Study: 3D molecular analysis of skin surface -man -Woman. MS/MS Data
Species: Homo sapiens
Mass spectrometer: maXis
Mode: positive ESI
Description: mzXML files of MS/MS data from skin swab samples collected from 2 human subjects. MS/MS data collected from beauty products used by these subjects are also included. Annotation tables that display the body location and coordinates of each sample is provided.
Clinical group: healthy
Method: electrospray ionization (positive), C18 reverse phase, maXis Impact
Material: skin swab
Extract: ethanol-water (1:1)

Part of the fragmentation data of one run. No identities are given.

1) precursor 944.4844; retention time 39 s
(260.1403 95);(448.7790 634);(516.8099 603);(653.0007 555);(655.7545 190);(721.0201 412);(811.3973 999);(836.0099 650);(854.9114 381);(856.0987 317);(882.1847 317)

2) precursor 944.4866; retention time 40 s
(207.1522 711);(250.9953 250);(360.0636 96);(368.8573 826);(389.2755 326);(502.9757 768);(563.0389 403);(569.0273 673);(579.0818 999);(640.9600 903);(688.0026 768);(703.3533 326);(752.9695 673);(766.0205 845);(773.5120 595);(774.2703 673);(778.7004 634);(785.8797 730);(810.4280 538);(817.8541 422);(827.3046 826);(851.9348 519);(852.6740 384);(853.9920 673);(906.9650 653)

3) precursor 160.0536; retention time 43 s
(77.1111 516);(117.0201 865);(130.9960 633);(142.0533 965);(142.0889 516);(142.9559 666);(155.0390 100);(158.0038 799);(158.0789 532);(158.1214 999)

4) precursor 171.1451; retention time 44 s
(98.0340 958);(125.0952 795);(130.0278 938);(135.0419 714);(155.1039 999);(169.1204 918)

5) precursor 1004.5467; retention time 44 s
(109.0296 55);(157.0874 472);(336.1845 426);(391.6507 416);(441.1820 240);(634.7542 453);(670.0427 259);(718.0154 287);(728.2407 333);(743.9067 314);(760.8587 231);(770.3283 379);(787.8228 176);(876.3792 231);(895.9733 490);(912.5233 204);(918.9058 148);(930.7175 296);(943.9951 999);(944.6461 259);(945.0264 278);(945.9860 278);(957.2740 166)

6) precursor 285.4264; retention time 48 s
(93.0612 999);(117.0891 491);(127.0590 788);(131.0485 614);(135.1182 596);(142.0866 649);(176.0048 877);(195.1655 771);(196.9709 579);(207.0550 718);(212.9806 649);(224.0182 771);(229.2090 807);(231.2742 175);(244.9825 579);(247.2457 788);(253.2197 438);(254.9578 579);(266.1342 491);(283.0301 912);(283.2645 807)

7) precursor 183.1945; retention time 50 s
(81.9405 122);(97.9690 122);(97.9828 169);(107.0484 136);(113.9625 104);(123.0452 113);(124.0781 142);(130.9620 133);(137.1309 130);(141.9581 999);(142.9608 154);(143.9571 83);(147.9376 166);(157.0750 98);(159.9685 95);(161.0121 151);(167.1076 130);(181.0789 113)

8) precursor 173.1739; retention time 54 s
(126.9558 373);(130.1207 590);(157.0599 518);(158.1165 999);(158.9733 481);(171.0737 650)

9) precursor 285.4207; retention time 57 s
(97.0612 928);(111.0836 732);(143.1070 964);(150.0652 607);(155.1904 624);(168.9574 928);(180.9463 767);(181.1578 964);(195.1738 838);(196.2064 714);(201.1792 856);(225.1065 767);(227.0782 642);(229.1126 464);(239.1348 321);(242.0204 750);(243.2540 732);(247.2433 928);(250.2206 964);(252.8778 660);(254.1673 196);(264.0413 678);(265.2464 785);(266.2510 624);(267.1283 964);(269.9390 803);(270.0534 482);(270.1646 392);(283.0569 571);(283.1305 892);(283.1681 999)

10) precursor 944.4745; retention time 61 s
(94.9459 291);(126.1053 999);(225.1093 770);(365.9130 958);(395.7999 666);(478.1590 104);(520.0853 541);(587.9208 104);(694.3375 791);(699.8906 500);(703.3006 833);(800.0331 749);(824.8284 708);(850.9652 874);(912.6127 500)

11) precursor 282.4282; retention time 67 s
(112.9917 696);(114.9544 910);(120.0791 767);(160.0892 803);(163.1449 642);(167.1388 660);(167.8985 535);(172.0595 571);(180.1789 820);(181.1524 606);(185.7907 357);(197.0126 375);(236.9336 856);(238.8947 999);(239.9292 518);(242.9622 731);(252.1662 660);(265.1416 624);(278.3064 321)

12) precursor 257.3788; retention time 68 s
(102.9464 566);(133.9067 816);(188.1661 616);(196.9514 450);(196.9933 533);(197.1330 666);(211.9424 649);(212.0728 649);(216.9014 416);(222.1163 700);(223.0560 999);(239.1595 616);(242.1444 683)

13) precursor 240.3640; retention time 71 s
(97.9671 601);(109.1003 580);(124.1180 129);(140.0472 376);(140.0755 451);(151.8377 54);(164.9800 494);(183.0976 999);(223.1674 376)

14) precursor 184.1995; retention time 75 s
(97.9670 660);(100.9354 660);(111.0835 457);(114.9544 779);(119.0522 711);(126.9558 592);(131.9703 609);(139.0364 559);(140.9669 643);(141.9572 863);(143.9557 762);(143.9999 677);(174.9662 999)

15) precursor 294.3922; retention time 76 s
(129.0245 128);(139.0434 146);(142.1216 168);(142.9536 198);(160.1317 999);(160.8504 55);(160.9261 157);(175.0873 187);(176.9404 113);(183.0938 146);(204.9900 121);(223.9377 150);(227.0541 139);(236.9519 165);(252.0683 249);(253.1119 190);(274.2220 161)

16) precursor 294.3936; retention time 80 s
(96.0797 325);(97.9946 318);(102.0881 310);(135.0025 393);(141.1087 340);(142.1198 174);(149.1379 462);(158.9634 333);(160.1316 999);(160.9893 439);(161.1282 295);(170.1258 106);(233.0690 204);(236.9980 227);(252.1253 310);(254.0435 159);(257.2536 310)

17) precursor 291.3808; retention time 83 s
(81.0459 269);(100.0856 417);(135.8430 365);(153.0290 313);(156.1088 417);(160.1348 999);(161.1408 356);(188.0186 235);(209.0870 295);(222.8685 43);(273.2213 269);(274.2268 408);(289.1117 70)

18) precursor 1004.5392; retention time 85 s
(321.2357 186);(342.9825 230);(714.7825 115);(717.7700 224);(718.8259 218);(721.7417 64);(724.8026 141);(782.6705 160);(826.8359 115);(839.1600 154);(905.3245 128);(905.8275 186);(918.7790 352);(920.2693 58);(921.7971 199);(943.9961 999);(944.9965 237);(945.9796 275);(948.0615 141);(961.2797 237);(964.5398 211)

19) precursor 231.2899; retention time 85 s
(104.9486 421);(114.9438 70);(129.9484 375);(143.9928 390);(146.9952 367);(155.1012 406);(156.9777 375);(190.9672 999);(191.9708 390);(192.9728 351);(210.9730 320);(215.0969 281);(229.0193 328);(229.0644 304);(229.1548 304)

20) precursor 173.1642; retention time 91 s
(118.9220 529);(140.1060 666);(154.0449 470);(155.0169 999);(157.0849 764);(171.0458 764)

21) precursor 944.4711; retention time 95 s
(145.0931 128);(233.0659 787);(398.3654 340);(606.7504 404);(610.9286 723);(700.0065 765);(781.0345 510);(790.8635 999);(799.1500 680);(822.2989 892);(841.7094 468);(846.8145 191);(908.2361 468);(937.9059 936)

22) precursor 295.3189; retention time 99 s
(108.8780 41);(123.1135 322);(139.0388 294);(142.1151 301);(151.1078 171);(160.1319 999);(161.1383 349);(203.9914 308);(211.2679 376);(229.0403 315);(236.9091 431);(239.2360 233);(244.8797 185);(248.9694 233);(274.2089 240);(293.1038 260);(293.2485 329)

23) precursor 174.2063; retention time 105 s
(91.0017 702);(96.0798 428);(129.0541 999);(129.1106 736);(131.0691 494);(132.0036 593);(154.9625 406);(156.0294 176);(157.0127 307);(157.9992 362);(158.9613 406);(172.0963 472)

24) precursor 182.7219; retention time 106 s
(113.9646 141);(116.9729 378);(117.0461 96);(121.1061 295);(139.9648 263);(140.0684 256);(141.9566 999);(142.9610 224);(143.9570 243);(144.9878 340);(149.1088 295);(159.9687 352);(165.0515 192);(167.1338 263);(181.0802 77)

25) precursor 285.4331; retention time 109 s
(98.9127 999);(107.0277 599);(125.0908 799);(125.1286 726);(128.1109 853);(131.1077 835);(148.9922 781);(149.0238 744);(151.0051 599);(171.1864 781);(172.9063 963);(180.8955 581);(183.0024 418);(191.9322 690);(192.9701 563);(202.1823 781);(204.9730 472);(215.2049 744);(223.0936 926);(225.1035 672);(227.9515 236);(234.2704 799);(238.2587 872);(241.9214 400);(242.9158 563);(243.2230 908);(244.2388 944);(244.9358 963);(244.9888 672);(245.0697 799);(262.0051 908);(264.0122 908);(265.2422 672);(275.0828 618);(277.9714 889);(283.1484 690)

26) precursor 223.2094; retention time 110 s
(75.9658 397);(91.0150 512);(140.1767 769);(141.0922 692);(141.9571 999);(142.9608 487);(148.0102 525);(151.0589 589);(153.0438 525);(175.0268 512);(176.0708 346);(182.9431 448);(192.1335 512);(200.9675 500);(204.9332 461);(207.0951 320);(207.1323 487)

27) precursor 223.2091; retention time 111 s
(97.9651 694);(97.9789 414);(130.0754 475);(136.9760 61);(141.9562 804);(157.0475 682);(160.9817 524);(161.1029 438);(163.0280 268);(164.9595 512);(177.0014 402);(181.9890 317);(182.9475 999);(182.9825 804);(183.9888 426);(192.1307 183);(198.9950 134);(203.9544 256);(205.0841 317);(206.0056 609)

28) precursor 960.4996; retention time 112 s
(224.0986 999);(450.9398 777);(614.9634 397);(624.0812 492);(626.9426 412);(628.9771 682);(643.6987 111);(650.3137 508);(694.9043 634);(727.0006 143);(733.1781 333);(737.4136 602);(783.9179 349);(791.6193 238);(811.8112 190);(830.9032 571);(850.8787 761);(871.2499 349);(884.8344 460);(912.6313 524);(922.0085 492);(958.8997 571)

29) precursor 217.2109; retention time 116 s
(100.1355 999);(115.0506 757);(129.0925 530);(143.0585 605);(144.1004 757);(145.0908 681);(169.0481 666);(174.9849 696);(177.8762 515);(183.0979 757);(194.1357 802)

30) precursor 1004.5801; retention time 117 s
(223.0902 237);(224.9366 44);(302.2805 222);(334.1485 281);(441.9726 259);(621.5294 185);(629.8563 170);(654.3292 318);(655.1235 318);(700.9503 311);(727.1731 266);(733.3567 348);(766.5120 237);(791.9113 289);(812.3621 252);(816.8372 326);(820.4239 296);(822.8707 170);(827.4090 266);(836.7762 215);(843.4433 81);(919.0031 222);(926.1650 104);(927.6431 163);(943.9899 999);(944.9984 222);(945.0567 96);(945.9683 348);(946.5253 207);(954.8507 141);(977.7733 259)

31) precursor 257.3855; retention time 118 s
(117.0871 738);(128.1380 615);(137.8683 630);(152.0413 169);(183.9189 415);(199.0963 476);(211.0368 999);(216.0174 138);(239.1189 676);(239.1629 769)

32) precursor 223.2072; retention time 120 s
(92.9615 490);(93.0018 118);(123.0784 902);(131.0076 568);(141.9587 803);(147.9450 999);(166.0860 705);(180.9733 862);(200.0858 902);(200.9621 764);(202.9811 902);(203.0747 686);(207.0065 823);(214.1323 686)

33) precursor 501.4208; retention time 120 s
(131.0076 984);(154.9304 469);(178.0328 772);(226.9585 545);(247.0801 726);(301.9416 681);(306.9200 666);(317.3783 91);(346.9965 560);(364.2939 484);(377.9125 469);(379.0118 636);(389.9320 741);(405.0699 893);(419.0523 605);(441.2868 515);(478.2968 999)

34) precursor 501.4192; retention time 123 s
(104.0557 838);(115.8565 107);(209.0498 624);(230.1741 482);(280.9919 731);(323.2218 624);(353.9995 820);(356.8693 428);(370.1888 838);(375.9382 589);(382.0703 999);(403.2176 731);(411.4662 928);(439.0990 695);(441.0358 767);(453.2543 535);(457.3217 303);(465.2191 482);(499.0747 589)

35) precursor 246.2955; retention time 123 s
(103.0916 661);(145.1340 206);(156.1040 426);(163.0103 999);(174.0332 514);(190.9989 544);(199.0737 529);(201.0043 779);(203.1228 970);(205.9942 603);(206.8089 397);(212.1394 544);(219.0989 382);(222.9338 632);(227.1202 176);(244.1922 646)

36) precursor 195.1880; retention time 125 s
(107.0092 389);(117.0374 863);(117.9000 85);(126.9491 542);(133.0836 610);(134.9378 677);(135.0048 745);(138.0618 830);(148.9946 542);(151.9602 576);(153.9806 559);(154.9648 542);(159.0637 830);(165.1589 694);(176.0311 999);(192.9617 186)

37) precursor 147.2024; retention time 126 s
(105.0342 623);(106.0194 999);(111.1046 440);(126.9895 150);(127.0837 365);(129.1127 612);(130.9984 398)

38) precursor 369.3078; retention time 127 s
(88.0965 111);(143.9069 799);(151.0369 910);(195.8415 133);(207.0976 799);(241.1267 355);(265.9460 133);(278.9809 444);(285.1262 555);(299.0199 644);(313.2090 999);(367.0485 799)

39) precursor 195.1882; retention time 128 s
(75.9016 428);(107.0051 342);(110.0709 466);(131.9567 447);(137.0540 390);(138.0654 999);(138.1463 105);(154.9624 419);(169.8042 361);(176.9326 352);(192.9772 428);(193.0752 266)

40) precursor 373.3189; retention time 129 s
(137.0588 683);(171.0928 316);(221.0324 766);(234.9992 782);(241.0682 816);(247.0301 749);(262.9467 83);(264.8700 466);(267.1153 866);(284.1865 699);(289.9683 999);(312.1396 749);(315.0749 816);(315.0996 649);(319.2457 266);(327.0647 516);(355.1013 316);(356.0356 632);(364.4156 666);(371.2273 666);(371.3270 583)
